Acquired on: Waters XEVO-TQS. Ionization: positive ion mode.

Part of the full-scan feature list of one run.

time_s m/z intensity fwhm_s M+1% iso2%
1422 186.907 8.4e6 73 - -
1422 186.715 8.3e6 22 - -
1422 202.908 7.5e6 28 - -
1425 159.833 9.4e6 155 - -
1425 186.843 9.2e6 25 - -
1425 159.769 9.2e6 47 - -
1425 227.806 8.5e6 60 - -
1428 154.712 9.6e6 28 - -
1428 324.454 9.2e6 19 - -
1428 226.654 8.7e6 35 - -
1428 159.705 8.6e6 54 - -
1428 305.956 8.5e6 28 - -
1431 350.440 9.3e6 19 - -
1431 142.871 9.2e6 22 - -
1431 208.221 8.8e6 16 - -
1431 324.198 8.8e6 51 - -
1431 140.759 8.2e6 51 - -
1435 209.565 9.5e6 25 - -
1435 155.032 9.3e6 16 - -
1435 305.893 8.6e6 51 - -
1438 280.482 9.1e6 38 - -
1438 186.779 8.8e6 41 - -
1438 305.701 7.9e6 57 - -
1441 280.995 1.0e7 70 - -
1441 138.583 9.7e6 66 - -
1441 160.025 8.8e6 38 - -
1441 123.542 8.0e6 44 - -
1450 225.950 1.0e7 44 - -
1453 120.150 9.7e6 85 - -
1453 226.782 9.3e6 41 - -
1453 159.961 9.1e6 123 - -
1457 121.558 7.6e6 25 - -
1460 211.869 9.0e6 35 - -
1460 305.572 8.9e6 32 - -
1460 203.932 7.2e6 28 - -
1466 305.764 7.9e6 32 - -
1466 226.014 7.6e6 28 - -
1472 186.843 8.3e6 32 - -
1476 159.897 8.6e6 16 - -
1476 207.389 8.2e6 28 - -
1476 186.715 7.7e6 41 - -
1476 165.273 7.5e6 19 - -
1485 209.565 7.3e6 25 - -
